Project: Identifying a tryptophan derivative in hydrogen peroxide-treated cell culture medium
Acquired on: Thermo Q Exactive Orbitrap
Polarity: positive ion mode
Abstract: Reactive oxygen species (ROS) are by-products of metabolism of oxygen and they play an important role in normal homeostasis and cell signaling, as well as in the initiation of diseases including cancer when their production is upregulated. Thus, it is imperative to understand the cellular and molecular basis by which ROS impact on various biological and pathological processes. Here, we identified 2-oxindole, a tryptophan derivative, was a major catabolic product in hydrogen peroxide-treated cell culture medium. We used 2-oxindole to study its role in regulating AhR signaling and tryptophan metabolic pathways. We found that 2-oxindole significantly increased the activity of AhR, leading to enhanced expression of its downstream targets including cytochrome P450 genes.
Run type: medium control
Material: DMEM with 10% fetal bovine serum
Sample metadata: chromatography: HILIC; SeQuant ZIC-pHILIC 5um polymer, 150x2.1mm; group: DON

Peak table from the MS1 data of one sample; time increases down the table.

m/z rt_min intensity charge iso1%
98.0605 0.23 3.3e4 - -
104.1073 0.23 3.2e4 - -
117.1024 0.23 3.2e4 - -
181.1216 0.23 3.1e4 - -
193.1427 0.23 2.9e4 - -
252.1795 0.23 2.9e4 - -
213.1477 0.23 2.8e4 - -
202.1431 0.25 1.5e5 1 10
167.1062 0.25 1.4e5 - -
123.0554 0.25 1.1e5 - -
536.1642 0.25 8.5e4 1 42
185.1167 0.25 6.1e4 - -
218.1532 0.25 4.2e4 - -
97.0652 0.25 3.9e4 - -
97.0401 0.25 3.3e4 - -
107.9671 0.25 3.1e4 - -
126.0913 0.25 2.6e4 - -
199.1321 0.25 2.5e4 - -
102.0917 0.30 2.4e5 1 3
188.1274 0.30 3.1e4 - -
213.1589 0.30 3.0e4 - -
202.1794 0.30 2.8e4 - -
112.0760 0.30 2.6e4 - -
186.1847 0.32 3.1e4 - -
76.0399 0.32 3.0e4 - -
115.0949 0.34 3.6e4 - -
180.1589 0.34 3.3e4 - -
320.2420 0.34 3.3e4 - -
303.2155 0.34 3.1e4 - -
153.0906 0.34 2.8e4 - -
299.1091 0.36 4.7e4 - -
102.0553 0.39 6.2e4 - -
199.1686 0.41 3.6e4 - -
212.0322 0.43 2.6e4 - -
405.1985 0.48 3.4e4 1 27
329.0040 0.48 2.7e4 - -
84.0449 0.51 3.6e4 - -
85.0402 0.51 3.4e4 - -
327.0069 0.51 2.5e4 - -
127.0727 0.56 3.6e4 - -
234.9170 0.58 2.8e4 - -
168.9456 0.63 4.4e4 - -
144.9273 0.81 9.1e4 - -
81.0453 0.81 5.8e4 - -
78.9562 0.81 2.9e4 - -
295.2087 0.81 2.5e4 - -
187.1258 0.85 5.3e4 - -
233.9141 0.96 4.8e4 - -
212.0397 0.96 3.5e4 - -
212.1497 1.05 3.8e4 - -
99.0557 1.07 2.4e5 - -
241.1538 1.12 3.5e4 - -
662.4990 1.14 3.6e4 - -
110.0715 1.18 3.0e5 - -
137.0820 1.18 2.3e5 - -
101.0713 1.18 2.1e5 - -
84.0562 1.18 2.0e5 - -
136.0868 1.18 1.4e5 - -
151.0976 1.18 1.0e5 - -
85.0766 1.18 9.5e4 - -
152.0815 1.18 9.0e4 - -
154.0972 1.18 8.4e4 - -
149.0819 1.18 8.3e4 - -
166.0971 1.18 7.4e4 - -
179.0922 1.18 7.4e4 - -
123.0666 1.18 6.9e4 - -
138.0661 1.18 6.8e4 - -
163.0975 1.18 6.7e4 - -
193.1077 1.18 6.3e4 - -
117.0660 1.18 6.2e4 - -
100.0509 1.18 6.0e4 - -
127.0866 1.18 5.3e4 - -
164.0928 1.18 5.2e4 - -
165.0767 1.18 5.0e4 - -
148.0866 1.18 4.9e4 - -
181.1078 1.18 4.3e4 - -
139.0976 1.18 4.1e4 - -
141.0769 1.18 4.0e4 - -
156.0765 1.18 4.0e4 - -
115.0868 1.18 3.9e4 - -
175.0974 1.18 3.9e4 - -
87.0558 1.18 3.8e4 - -
202.1078 1.18 3.6e4 - -
191.0915 1.18 3.5e4 - -
205.1077 1.18 3.5e4 - -
138.1024 1.18 3.5e4 - -
170.0920 1.18 3.2e4 - -
153.0766 1.18 3.0e4 - -
142.0973 1.18 2.9e4 - -
161.0817 1.18 2.9e4 - -
168.0686 1.18 2.8e4 - -
176.0923 1.18 2.6e4 - -
195.0871 1.18 2.6e4 - -
73.0766 1.38 1.8e5 - -
212.0378 1.47 3.8e4 - -
139.0500 1.61 6.2e4 - -
186.1232 1.63 2.8e4 - -
137.0821 1.68 1.2e5 - -
164.0665 1.68 1.1e5 - -
162.9841 1.68 6.8e4 - -
